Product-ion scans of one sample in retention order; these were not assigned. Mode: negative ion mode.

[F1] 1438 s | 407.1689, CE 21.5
Tall (over 25%): 112.9841 69.9348 69.9305
Medium (5 to 25%): 221.0929 96.9682 51.9909

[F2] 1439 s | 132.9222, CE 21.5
Tall (over 25%): 115.9193
Medium (5 to 25%): 132.9221 100.9322
Short (up to 5%): 116.9195

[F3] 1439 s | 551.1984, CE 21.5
Tall (over 25%): 112.9842
Medium (5 to 25%): 68.9942

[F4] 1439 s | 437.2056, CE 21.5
Tall (over 25%): 112.9842
Medium (5 to 25%): 68.9942
Short (up to 5%): 334.3889 392.6549 50.9691 328.2497 180.0164 217.9164 116.1050 113.9075

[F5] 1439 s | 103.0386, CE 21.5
Tall (over 25%): 57.0331 103.0386
Medium (5 to 25%): 59.0487 100.9244 53.0170

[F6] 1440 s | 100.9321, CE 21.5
Tall (over 25%): 100.9321
Short (up to 5%): 82.0201

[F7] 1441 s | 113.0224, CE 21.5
Tall (over 25%): 68.9942

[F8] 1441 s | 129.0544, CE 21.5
Tall (over 25%): 68.9597
Medium (5 to 25%): 85.0278 99.9243 129.0546
Short (up to 5%): 88.0391 101.0231 84.9835

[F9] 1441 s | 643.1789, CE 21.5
Tall (over 25%): 158.9744 115.9192
Medium (5 to 25%): 100.9322 185.8872 576.6152
Short (up to 5%): 204.9104 253.3116 144.8686 80.9672

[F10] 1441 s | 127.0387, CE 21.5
Tall (over 25%): 83.0487 71.2003 71.1966 127.0388 71.1917
Medium (5 to 25%): 72.7316

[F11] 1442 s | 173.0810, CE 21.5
Tall (over 25%): 173.0810 111.0801
Medium (5 to 25%): 129.8779 70.0757 70.0800 115.9196 116.9271
Short (up to 5%): 99.9243 127.1113 129.0909 145.0855 59.0122 156.8928

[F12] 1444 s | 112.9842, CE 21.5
Tall (over 25%): 68.9942
Medium (5 to 25%): 112.9842

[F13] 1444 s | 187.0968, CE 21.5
Tall (over 25%): 187.0968 125.0959
Medium (5 to 25%): 159.8927 143.8977 158.8919 142.8969
Short (up to 5%): 126.0991 99.9244 125.0598 115.9195 143.0704 141.1275 59.0123 116.9272

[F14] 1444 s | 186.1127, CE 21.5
Tall (over 25%): 186.1127 125.0958 158.8918
Medium (5 to 25%): 142.8967 139.8877 127.8874
Short (up to 5%): 142.1222 99.9243 169.0855 90.9103 141.9041

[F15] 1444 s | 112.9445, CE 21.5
Tall (over 25%): 68.9942

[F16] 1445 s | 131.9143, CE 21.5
Tall (over 25%): 115.9193
Medium (5 to 25%): 99.9241 100.9321

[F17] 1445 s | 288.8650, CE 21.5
Tall (over 25%): 256.8746
Medium (5 to 25%): 71.1931 71.1979 162.8875 71.2012 62.6878 179.4517

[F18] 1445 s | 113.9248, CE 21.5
Tall (over 25%): 68.9942 69.9976 113.9248
Medium (5 to 25%): 70.8918 97.9300
Short (up to 5%): 59.0486

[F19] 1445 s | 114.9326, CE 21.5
Tall (over 25%): 114.9327 99.9243 68.9942
Medium (5 to 25%): 97.9298
Short (up to 5%): 103.8675

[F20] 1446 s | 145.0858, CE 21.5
Tall (over 25%): 115.9193 100.9321
Medium (5 to 25%): 116.9194 101.0593 83.0486 99.9243 145.0858
Short (up to 5%): 101.9324 99.0800 116.9273

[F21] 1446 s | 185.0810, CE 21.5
Tall (over 25%): 156.8936 140.8987 141.0907 185.0811
Medium (5 to 25%): 125.0961 138.8897 141.9034 123.0802 164.9359 139.8884
Short (up to 5%): 127.8876 147.9570

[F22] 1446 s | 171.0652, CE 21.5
Tall (over 25%): 127.0749 171.0654
Medium (5 to 25%): 127.1115 109.0644 59.0125

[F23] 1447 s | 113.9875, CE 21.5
Tall (over 25%): 68.9942 69.9976
Medium (5 to 25%): 113.9875 97.9297 59.0486
Short (up to 5%): 57.0330

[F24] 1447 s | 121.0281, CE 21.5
Tall (over 25%): 121.0281
Medium (5 to 25%): 94.0283
Short (up to 5%): 68.9467

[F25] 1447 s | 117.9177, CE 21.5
Tall (over 25%): 99.9243 117.9178
Medium (5 to 25%): 100.9243
Short (up to 5%): 101.9228

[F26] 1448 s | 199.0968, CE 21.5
Tall (over 25%): 156.8933 199.0975 155.1066 166.8902 110.9418 96.9248
Medium (5 to 25%): 155.0700 155.8918 182.8592 62.9367 68.9592 127.1118 52.9939

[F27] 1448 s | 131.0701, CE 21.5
Tall (over 25%): 87.0436 113.9249 131.0699 99.9244 85.0644
Medium (5 to 25%): 127.1111

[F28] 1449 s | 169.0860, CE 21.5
Tall (over 25%): 125.0958 169.0861
Medium (5 to 25%): 71.0486 97.0642 125.0594

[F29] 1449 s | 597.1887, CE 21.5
Tall (over 25%): 158.9744 115.9193
Medium (5 to 25%): 100.9321 112.9842
Short (up to 5%): 52.9904

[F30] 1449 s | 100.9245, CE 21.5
Tall (over 25%): 100.9245
Short (up to 5%): 50.9904

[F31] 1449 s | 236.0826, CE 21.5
Tall (over 25%): 178.0398 176.0244 70.0708 91.9297 174.0086 103.9188
Medium (5 to 25%): 236.0829 70.0664 204.9384 87.9239 203.9398 107.9247 103.9302 90.9313

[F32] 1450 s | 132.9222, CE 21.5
Tall (over 25%): 115.9193
Medium (5 to 25%): 132.9221 100.9321
Short (up to 5%): 116.9197

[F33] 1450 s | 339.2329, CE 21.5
Tall (over 25%): 339.2328
Short (up to 5%): 163.1113

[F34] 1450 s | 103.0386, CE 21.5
Tall (over 25%): 57.0331 59.0485 103.0385
Medium (5 to 25%): 100.9247 83.8776

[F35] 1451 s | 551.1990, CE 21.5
Tall (over 25%): 112.9842
Medium (5 to 25%): 68.9941 441.3499 406.3923
Short (up to 5%): 174.2060 240.2024 101.1328 322.9025 128.0522

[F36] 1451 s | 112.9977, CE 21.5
Tall (over 25%): 68.9942

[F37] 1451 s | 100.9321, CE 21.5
Tall (over 25%): 100.9322
Short (up to 5%): 59.8949

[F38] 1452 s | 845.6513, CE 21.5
Tall (over 25%): 644.3573 342.8399 349.2384 542.3714 286.7879 347.3417 108.1437 100.8521

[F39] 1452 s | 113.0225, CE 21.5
Tall (over 25%): 68.9942

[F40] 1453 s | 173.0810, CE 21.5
Tall (over 25%): 173.0809 111.0802
Medium (5 to 25%): 129.0907 59.0122
Short (up to 5%): 127.1119 129.0545

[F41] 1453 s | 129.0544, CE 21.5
Tall (over 25%): 85.0279 101.0228 61.8867 57.0355 129.0546

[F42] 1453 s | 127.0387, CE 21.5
Tall (over 25%): 83.0488 127.0390 53.9719 64.0718

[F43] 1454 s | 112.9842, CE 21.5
Tall (over 25%): 68.9942
Medium (5 to 25%): 112.9842

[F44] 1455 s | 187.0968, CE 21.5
Tall (over 25%): 187.0968 125.0958
Short (up to 5%): 126.0992 159.8922 143.0705 143.8976 158.8924 169.0860 59.0123 71.9471 111.0041 86.0890

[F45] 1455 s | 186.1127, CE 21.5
Tall (over 25%): 186.1127 125.0958
Short (up to 5%): 158.8917 139.8884 142.8975 169.0863 81.9813

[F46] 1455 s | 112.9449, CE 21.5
Tall (over 25%): 68.9942

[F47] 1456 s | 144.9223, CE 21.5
Tall (over 25%): 115.9194 83.0486 101.0593 100.9318 71.0858 99.0799

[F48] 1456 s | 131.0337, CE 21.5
Tall (over 25%): 87.0436 131.0335 85.0643

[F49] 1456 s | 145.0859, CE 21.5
Tall (over 25%): 115.9193 83.0487 101.0593 145.0855 100.9323 99.0799
Medium (5 to 25%): 116.9194 71.9915

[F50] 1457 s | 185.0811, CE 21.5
Tall (over 25%): 141.0909 185.0809
Medium (5 to 25%): 125.0958 156.8939 140.8985 138.8895 139.8900 83.1091 113.0956

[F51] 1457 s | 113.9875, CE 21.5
Tall (over 25%): 68.9943 69.9975
Medium (5 to 25%): 113.9876 70.9061 59.0488
Short (up to 5%): 97.9300 89.8808 70.0283

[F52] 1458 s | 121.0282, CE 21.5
Tall (over 25%): 121.0282
Short (up to 5%): 94.0284 52.9920 115.1136 66.8963

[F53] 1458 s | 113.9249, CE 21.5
Tall (over 25%): 68.9942 69.9976 113.9250
Short (up to 5%): 59.0486 57.0331

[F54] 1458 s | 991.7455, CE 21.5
Tall (over 25%): 991.7451
Medium (5 to 25%): 255.2319 735.5012 241.2164
Short (up to 5%): 749.5245 729.5214 874.2469 823.3700 635.2094 471.4937 279.2346 111.9620

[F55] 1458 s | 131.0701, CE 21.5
Tall (over 25%): 87.0437 131.0700 85.0644 113.9246
Medium (5 to 25%): 99.9243 125.8341 53.0792

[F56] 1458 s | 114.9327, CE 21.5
Tall (over 25%): 114.9327 68.9942 99.9242
Medium (5 to 25%): 71.0486 97.9298

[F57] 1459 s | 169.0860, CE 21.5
Tall (over 25%): 125.0958 169.0860 70.0673
Medium (5 to 25%): 71.0486 97.0643
Short (up to 5%): 125.0594 123.0801 59.9932

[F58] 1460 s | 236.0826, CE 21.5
Tall (over 25%): 178.0400 176.0244
Medium (5 to 25%): 174.0087 103.9187 236.0837 91.9297 219.2155 145.9296 203.9401 190.9276 194.0361 123.9449 219.2341 86.9561

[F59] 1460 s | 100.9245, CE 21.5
Tall (over 25%): 100.9245
Short (up to 5%): 70.8919

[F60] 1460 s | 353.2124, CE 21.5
Tall (over 25%): 353.2122
Short (up to 5%): 83.9837 99.9885 89.9155

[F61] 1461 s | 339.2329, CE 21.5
Tall (over 25%): 339.2329
Short (up to 5%): 163.1115

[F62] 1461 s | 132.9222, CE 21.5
Tall (over 25%): 115.9193
Medium (5 to 25%): 132.9221 100.9319
Short (up to 5%): 116.9196

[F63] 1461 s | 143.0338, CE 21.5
Tall (over 25%): 70.9854 113.9247 98.9377 99.0435
Medium (5 to 25%): 91.9016 50.9815

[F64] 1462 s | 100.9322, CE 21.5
Tall (over 25%): 100.9321
Short (up to 5%): 71.2171

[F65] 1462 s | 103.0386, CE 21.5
Tall (over 25%): 57.0331 103.0389
Medium (5 to 25%): 59.0487 100.9244 59.0122

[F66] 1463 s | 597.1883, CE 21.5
Tall (over 25%): 158.9743 115.9195
Medium (5 to 25%): 100.9321 112.9844 267.0371 134.1675 183.8546

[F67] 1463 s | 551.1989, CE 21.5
Tall (over 25%): 112.9842
Medium (5 to 25%): 68.9941
Short (up to 5%): 285.2115 184.9132

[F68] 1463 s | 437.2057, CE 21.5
Tall (over 25%): 112.9842
Medium (5 to 25%): 68.9943
Short (up to 5%): 215.2615 241.7383

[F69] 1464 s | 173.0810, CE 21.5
Tall (over 25%): 173.0810 111.0801
Medium (5 to 25%): 129.8778 59.0122 116.9273 129.0908 129.0544 115.9193
Short (up to 5%): 99.9244 145.0343 140.8467

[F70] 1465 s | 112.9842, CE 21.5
Tall (over 25%): 68.9942
Medium (5 to 25%): 112.9843

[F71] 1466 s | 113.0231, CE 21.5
Tall (over 25%): 68.9942

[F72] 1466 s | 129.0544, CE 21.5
Tall (over 25%): 85.0281 84.9837 101.0230
Medium (5 to 25%): 129.0542

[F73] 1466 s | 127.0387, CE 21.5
Tall (over 25%): 83.0488 127.0390
Medium (5 to 25%): 99.0074 93.9817

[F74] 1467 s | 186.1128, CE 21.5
Tall (over 25%): 186.1127 125.0958
Medium (5 to 25%): 158.8922 142.8973 141.9041 139.8883 127.8878
Short (up to 5%): 54.9809 89.0086 79.0844

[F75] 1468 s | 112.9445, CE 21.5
Tall (over 25%): 68.9942

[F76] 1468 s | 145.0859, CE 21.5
Tall (over 25%): 115.9193 100.9322
Medium (5 to 25%): 116.9194 101.0593 83.0488 145.0858 99.9241 99.0800
Short (up to 5%): 101.9323 71.0337 116.9273

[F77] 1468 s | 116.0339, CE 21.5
Tall (over 25%): 99.9243
Medium (5 to 25%): 73.0280
Short (up to 5%): 100.9243

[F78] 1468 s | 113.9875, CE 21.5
Tall (over 25%): 68.9942 69.9976
Medium (5 to 25%): 113.9875 97.9296
Short (up to 5%): 57.0332 59.0487

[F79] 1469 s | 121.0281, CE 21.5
Tall (over 25%): 121.0281
Medium (5 to 25%): 70.9134
Short (up to 5%): 94.0281 70.9091 97.1002

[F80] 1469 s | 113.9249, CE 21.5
Tall (over 25%): 68.9942 69.9976 113.9249
Medium (5 to 25%): 97.9298
Short (up to 5%): 59.0487 57.0331

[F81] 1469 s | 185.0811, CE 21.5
Tall (over 25%): 156.8937 141.0907 140.8988 185.0812
Medium (5 to 25%): 125.0958 71.0861 71.0903 123.0807 138.8904 141.9033
Short (up to 5%): 147.0042 159.0174 154.8162 83.9805

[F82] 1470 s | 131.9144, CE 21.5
Tall (over 25%): 115.9193
Medium (5 to 25%): 99.9243 100.9320

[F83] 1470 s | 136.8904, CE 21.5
Tall (over 25%): 136.8906 93.0331
Medium (5 to 25%): 93.0444 109.0283
Short (up to 5%): 63.9248

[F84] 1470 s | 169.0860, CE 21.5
Tall (over 25%): 125.0958 169.0859
Medium (5 to 25%): 70.8911 125.0595 97.0644 71.0487 123.0804
Short (up to 5%): 69.0328 83.0488 138.0761

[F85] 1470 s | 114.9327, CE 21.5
Tall (over 25%): 114.9327 99.9243 68.9942
Medium (5 to 25%): 97.9298 71.0121
Short (up to 5%): 59.0125

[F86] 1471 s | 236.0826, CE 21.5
Tall (over 25%): 178.0399 176.0245 70.0707 103.9188 236.0825 70.0662
Medium (5 to 25%): 91.9300 174.0091 203.9402 145.9295 204.9396 194.0335 190.9274 107.9252

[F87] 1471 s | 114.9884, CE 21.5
Tall (over 25%): 99.9243 68.9942
Medium (5 to 25%): 97.9298 114.9884 59.0124
Short (up to 5%): 71.0485

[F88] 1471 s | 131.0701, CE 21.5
Tall (over 25%): 87.0438 131.0695 113.9250 99.9243 85.0643
Medium (5 to 25%): 61.0496 91.9455 53.0741

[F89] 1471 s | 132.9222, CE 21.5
Tall (over 25%): 115.9193
Medium (5 to 25%): 132.9222
Short (up to 5%): 100.9321 116.9193

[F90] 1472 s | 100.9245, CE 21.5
Tall (over 25%): 100.9245
Short (up to 5%): 57.0331

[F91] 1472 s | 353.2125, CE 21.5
Tall (over 25%): 353.2120
Medium (5 to 25%): 69.9328
Short (up to 5%): 228.2661 59.0808

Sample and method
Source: Solanum lycopersicum
Acquired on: Thermo Q Exactive Plus Orbitrap
Preparation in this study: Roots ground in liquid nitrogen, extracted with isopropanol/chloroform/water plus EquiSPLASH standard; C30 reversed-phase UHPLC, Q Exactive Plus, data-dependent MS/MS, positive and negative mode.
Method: C30 reversed phase, negative mode
Treatment: hypoxia (48 h waterlogging)
Strain: Moneymaker
Extract: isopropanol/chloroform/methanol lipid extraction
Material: roots
Project: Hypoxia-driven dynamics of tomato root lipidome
